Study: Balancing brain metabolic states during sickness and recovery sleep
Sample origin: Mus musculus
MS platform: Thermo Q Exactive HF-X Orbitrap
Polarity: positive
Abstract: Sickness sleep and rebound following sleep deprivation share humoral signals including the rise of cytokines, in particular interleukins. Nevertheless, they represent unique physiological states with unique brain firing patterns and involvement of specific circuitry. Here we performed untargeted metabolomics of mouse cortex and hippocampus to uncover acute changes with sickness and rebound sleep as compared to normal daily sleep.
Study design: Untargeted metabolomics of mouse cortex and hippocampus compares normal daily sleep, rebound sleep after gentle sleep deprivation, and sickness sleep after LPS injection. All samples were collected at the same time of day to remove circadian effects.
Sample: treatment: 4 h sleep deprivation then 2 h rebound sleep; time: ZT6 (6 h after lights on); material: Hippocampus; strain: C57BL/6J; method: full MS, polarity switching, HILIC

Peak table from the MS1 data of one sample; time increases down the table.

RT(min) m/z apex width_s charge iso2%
9.47 252.072 3.5e5 8 - -
9.47 119.058 3.3e5 6 - -
9.47 232.037 3.2e5 8 - -
9.49 195.003 1.6e6 10 - -
9.49 458.080 9.2e5 7 - -
9.49 278.063 6.0e5 7 - -
9.49 248.053 2.9e5 9 - -
9.49 345.140 2.8e5 9 - -
9.51 164.092 1.1e6 9 - -
9.51 190.047 1.0e6 7 - -
9.51 302.063 9.6e5 8 - -
9.51 284.053 8.7e5 8 - -
9.51 250.998 7.2e5 10 - -
9.51 345.034 6.3e5 6 - -
9.51 176.961 4.5e5 16 - -
9.51 212.121 4.1e5 8 - -
9.53 231.097 2.4e6 10 1 -
9.53 132.102 2.2e6 52 - -
9.53 140.011 1.9e6 8 - -
9.53 497.056 1.3e6 6 - -
9.53 271.103 5.4e5 12 - -
9.53 234.077 5.2e5 21 - -
9.53 348.984 3.7e5 4 - -
9.53 395.161 3.6e5 13 - -
9.53 276.083 3.0e5 4 - -
9.53 430.085 2.9e5 6 - -
9.55 97.028 2.8e6 6 - -
9.55 113.071 1.3e6 9 - -
9.55 241.154 4.2e5 87 - -
9.56 124.087 3.2e6 51 - -
9.56 84.044 3.2e6 4 - -
9.56 86.060 3.1e6 8 - -
9.56 205.082 1.4e6 9 - -
9.56 112.050 1.2e6 9 - -
9.56 649.078 1.1e6 7 1 -
9.56 212.098 1.1e6 4 - -
9.56 245.562 9.3e5 10 2 -
9.56 342.069 8.2e5 8 - -
9.56 212.102 6.4e5 17 - -
9.56 511.096 6.1e5 8 - -
9.56 345.071 5.9e5 16 1 -
9.56 264.039 5.7e5 9 - -
9.56 813.150 4.6e5 6 - -
9.56 360.060 4.5e5 9 - -
9.56 263.087 3.9e5 10 - -
9.56 151.096 3.8e5 17 - -
9.56 671.060 3.6e5 7 - -
9.56 549.081 3.3e5 9 - -
9.56 280.162 3.2e5 87 - -
9.56 212.104 3.1e5 7 - -
9.56 70.065 2.8e5 8 - -
9.58 378.071 1.3e6 8 - -
9.58 347.025 1.2e6 9 1 -
9.58 360.149 6.8e5 11 - -
9.58 106.086 6.4e5 16 - -
9.58 114.055 4.2e5 20 - -
9.58 501.006 3.5e5 8 - -
9.58 129.110 3.1e5 74 - -
9.58 177.100 3.0e5 9 - -
9.58 167.107 2.9e5 10 - -
9.58 358.122 2.8e5 8 - -
9.60 336.140 2.1e6 8 1 -
9.60 884.113 3.2e5 7 - -
9.60 420.162 3.0e5 13 - -
9.62 223.119 3.3e6 4 - -
9.62 218.113 8.6e5 9 - -
9.62 156.060 3.1e5 9 - -
9.64 194.084 5.3e6 6 - -
9.64 84.044 2.4e6 8 - -
9.64 125.071 1.8e6 83 1 -
9.64 582.060 1.1e6 8 1 -
9.64 338.341 5.8e5 110 - -
9.64 431.072 3.4e5 6 - -
9.64 638.055 3.3e5 7 - -
9.66 184.069 9.8e5 10 - -
9.66 212.089 8.8e5 25 - -
9.66 156.080 7.2e5 9 - -
9.66 156.092 6.6e5 7 - -
9.66 212.119 6.4e5 8 - -
9.66 93.045 5.9e5 10 - -
9.66 179.129 4.9e5 8 - -
9.66 542.067 3.2e5 8 - -
9.66 248.982 3.2e5 7 - -
9.66 192.032 2.8e5 19 - -
9.66 196.080 2.8e5 22 - -
9.68 121.068 5.6e6 8 - -
9.68 157.080 5.3e6 9 1 -
9.68 224.103 3.2e6 8 1 -
9.68 171.005 3.0e6 8 - -
9.68 112.555 2.1e6 8 - -
9.68 102.128 1.5e6 82 - -
9.68 188.032 1.4e6 8 - -
9.68 242.127 1.4e6 8 1 -
9.68 191.066 1.3e6 9 - -
9.68 95.060 9.7e5 9 - -
9.68 260.053 8.5e5 8 - -
9.68 157.074 7.6e5 9 - -
9.68 212.089 7.5e5 16 - -
9.68 156.073 7.4e5 6 - -
9.68 158.081 5.8e5 10 - -
9.68 452.217 5.0e5 8 - -
9.68 156.082 3.8e5 6 - -
9.68 182.056 3.8e5 8 - -
9.68 314.146 3.7e5 82 - -
9.68 263.111 3.5e5 7 - -
9.68 192.987 3.3e5 6 - -
9.68 176.066 3.2e5 9 - -
9.68 255.064 2.9e5 10 - -
9.70 158.154 3.8e6 19 - -
9.70 262.103 1.3e6 10 - -
9.70 771.113 7.4e5 7 - -
9.70 121.570 6.8e5 8 - -
9.70 848.209 6.4e5 6 1 -
9.70 156.080 5.4e5 7 - -
9.70 270.100 5.4e5 8 - -
9.70 630.070 4.4e5 8 - -
9.70 156.061 4.3e5 9 - -
9.70 96.044 3.9e5 12 - -
9.70 464.143 2.7e5 15 - -
9.71 194.084 5.7e6 4 - -
9.71 241.122 7.5e5 9 - -
9.71 126.055 5.6e5 18 - -
9.71 426.991 2.7e5 7 - -
9.73 608.088 4.7e6 8 1 4
9.73 171.113 4.4e6 57 - -
9.73 277.139 2.9e6 9 1 -
9.73 204.087 2.8e6 10 1 -
9.73 138.055 2.7e6 8 1 -
9.73 249.045 2.0e6 10 - -
9.73 144.065 1.1e6 10 - -
9.73 234.025 8.5e5 8 - -
9.73 819.123 8.4e5 7 - -
9.73 616.044 6.5e5 6 - -
9.73 213.095 6.4e5 33 - -
9.73 625.114 6.0e5 8 - -
9.73 405.009 4.9e5 9 - -
9.73 395.109 4.1e5 8 - -
9.73 445.060 3.9e5 7 - -
9.73 452.165 3.3e5 7 - -
9.75 148.060 5.9e6 10 - -
9.75 114.066 5.1e6 12 - -
9.75 214.091 4.4e6 87 - -
9.75 290.020 2.0e6 9 - -
9.75 423.130 1.6e6 7 - -
9.75 190.107 1.4e6 98 - -
9.75 213.040 8.0e5 8 - -
9.75 483.045 7.9e5 6 - -
9.75 195.016 7.1e5 7 - -
9.75 634.114 6.8e5 6 - -
9.75 184.053 5.4e5 13 - -
9.75 488.394 4.9e5 43 - -
9.75 544.456 4.2e5 45 - -
9.75 239.031 2.9e5 9 - -
9.75 216.014 2.8e5 9 - -
9.75 519.126 2.8e5 8 - -
9.75 122.995 2.8e5 4 - -
9.77 136.062 3.4e6 10 - -
9.77 282.118 5.5e5 12 - -
9.77 198.076 5.0e5 8 - -
9.77 850.107 4.3e5 4 - -
9.79 639.072 5.1e6 7 1 4
9.79 324.059 1.5e6 9 - -
9.79 615.154 1.0e6 9 1 -
9.79 241.049 7.6e5 8 - -
9.79 428.051 4.0e5 9 - -
9.79 604.000 3.9e5 9 - -
9.79 663.017 3.3e5 4 - -
9.79 161.096 2.9e5 82 - -
9.81 560.089 1.7e6 7 1 -
9.81 384.149 1.3e6 8 1 -
9.83 855.065 4.3e6 6 1 7
9.83 348.070 1.7e6 33 - -
9.83 506.013 1.1e6 9 - -
9.83 235.092 9.5e5 11 - -
9.83 107.007 8.8e5 9 - -
9.83 107.009 7.2e5 9 - -
9.83 195.088 4.8e5 91 - -
9.85 136.062 3.7e6 13 1 -
9.85 776.083 2.0e6 6 1 -
9.85 353.062 1.8e6 7 - -
9.85 450.018 1.6e6 9 1 -
9.85 175.082 9.0e5 9 - -
9.85 697.100 6.7e5 6 - -
9.85 639.123 5.5e5 15 - -
9.85 265.177 4.7e5 62 - -
9.85 186.078 4.0e5 11 - -
9.85 193.133 3.4e5 83 - -
9.85 148.097 3.2e5 89 - -
9.86 611.011 3.6e5 6 - -
9.86 917.102 3.2e5 4 - -
9.86 217.082 2.8e5 8 - -
9.88 490.073 6.3e6 7 1 3
9.88 250.093 1.5e6 8 1 -
9.88 220.003 1.2e6 6 - -
9.88 298.096 8.1e5 8 - -
9.88 212.119 6.8e5 9 - -
9.88 180.086 4.1e5 10 - -
9.88 74.060 3.8e5 82 - -
9.88 231.026 3.7e5 8 - -
9.88 131.118 3.7e5 81 - -
